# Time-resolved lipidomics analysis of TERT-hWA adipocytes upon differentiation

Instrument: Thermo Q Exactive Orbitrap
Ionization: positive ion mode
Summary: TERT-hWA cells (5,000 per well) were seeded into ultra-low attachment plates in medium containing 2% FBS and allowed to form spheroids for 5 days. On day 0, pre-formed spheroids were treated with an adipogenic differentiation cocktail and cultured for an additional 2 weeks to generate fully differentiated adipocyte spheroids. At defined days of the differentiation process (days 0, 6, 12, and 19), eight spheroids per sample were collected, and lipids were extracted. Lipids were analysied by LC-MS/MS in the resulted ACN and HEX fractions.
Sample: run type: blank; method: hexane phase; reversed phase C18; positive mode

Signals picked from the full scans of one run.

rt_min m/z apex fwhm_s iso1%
21.55 504.8470 4.1e4 19 -
21.55 761.2220 3.7e4 19 -
21.60 402.3582 4.6e4 32 -
21.68 317.1942 4.5e4 113 -
21.73 864.8027 1.3e5 27 74
21.73 869.7580 7.3e4 32 -
21.73 709.5161 4.6e4 65 -
21.73 321.2407 4.4e4 67 -
21.73 830.8074 4.3e4 43 -
21.77 371.1629 4.9e4 27 -
21.77 886.7687 4.8e4 143 -
21.77 375.2147 4.3e4 46 -
21.77 567.8927 4.2e4 62 -
21.82 895.7730 5.0e4 22 -
21.82 820.7793 4.8e4 65 -
21.82 843.6844 3.9e4 16 -
21.86 351.0997 1.8e5 367 -
21.86 381.3411 5.5e4 275 -
21.86 329.2303 4.8e4 65 -
21.86 974.8138 4.4e4 24 -
21.86 289.1414 3.9e4 32 -
21.91 270.9780 6.8e4 788 -
21.91 499.9053 6.4e4 802 -
21.91 305.2455 5.2e4 196 -
21.95 515.8924 1.5e5 941 -
21.95 838.7870 8.5e4 43 57
21.95 271.1892 4.3e4 70 -
22.00 762.8214 4.8e4 54 -
22.04 930.8499 1.6e5 27 62
22.04 935.8057 1.1e5 22 78
22.04 562.5206 6.7e4 30 -
22.04 319.2845 4.3e4 81 -
22.09 490.8699 1.6e5 1106 -
22.09 413.3236 4.1e4 41 -
22.18 271.2271 5.4e4 189 -
22.18 507.8600 4.6e4 32 -
22.18 701.2564 3.9e4 22 -
22.22 481.2848 1.0e5 401 -
22.22 560.5215 5.9e4 374 -
22.27 828.8107 1.0e5 311 -
22.27 925.7632 7.9e4 22 77
22.27 672.7781 5.7e4 321 -
22.27 255.1208 4.6e4 35 -
22.27 402.3583 4.6e4 16 -
22.27 310.2004 4.6e4 35 -
22.27 298.2460 4.0e4 14 -
22.32 538.8003 6.5e4 369 -
22.32 843.7425 5.8e4 27 -
22.32 272.2224 4.6e4 196 -
22.32 368.2922 4.4e4 33 -
22.32 258.1704 4.1e4 60 -
22.32 666.6882 3.8e4 25 -
22.36 675.6787 1.7e5 11 53
22.36 604.7905 5.7e4 385 -
22.36 389.3463 5.0e4 244 -
22.36 736.5442 4.7e4 76 -
22.36 399.1787 3.8e4 22 -
22.41 751.5629 5.1e4 135 -
22.41 470.3335 4.8e4 30 -
22.45 588.5530 5.8e4 324 -
22.45 463.1312 4.3e4 22 -
22.54 326.3421 4.8e4 78 -
22.54 368.2648 4.1e4 49 -
22.59 899.7467 1.0e5 16 67
22.59 434.7808 4.7e4 11 -
22.63 368.8719 4.5e4 27 -
22.63 311.1843 3.8e4 22 -
22.68 497.8314 4.2e4 73 -
22.68 356.3891 4.2e4 51 -
22.68 288.2172 3.8e4 38 -
22.68 602.8505 3.7e4 27 -
22.72 606.7877 5.7e4 374 -
22.72 402.3581 4.2e4 14 -
22.72 368.2920 4.2e4 27 -
22.77 317.1360 4.2e4 35 -
22.77 341.2669 3.9e4 19 -
22.81 546.8319 1.7e5 981 -
22.81 278.1317 5.1e4 103 -
22.81 709.5158 4.5e4 27 -
22.86 857.7574 1.9e5 19 63
22.86 548.8290 1.2e5 973 -
22.86 750.7942 9.2e4 974 -
22.86 399.1785 4.3e4 11 -
22.86 305.1723 3.9e4 38 -
22.86 485.3594 3.9e4 27 -
22.91 327.1784 4.1e4 30 -
22.91 334.1863 3.8e4 35 -
22.95 958.8806 5.9e4 14 -
22.99 701.2555 5.1e4 115 -
22.99 666.6881 4.2e4 24 -
22.99 281.1364 4.0e4 35 -
22.99 297.1686 3.9e4 38 -
23.04 470.3335 4.2e4 24 -
23.04 349.2371 3.9e4 40 -
23.09 267.2320 5.0e4 76 -
23.09 585.3765 4.2e4 16 -
23.09 421.8889 4.2e4 158 -
23.09 330.1701 4.1e4 56 -
23.13 932.8654 1.0e5 21 74
23.13 937.8211 6.7e4 21 -
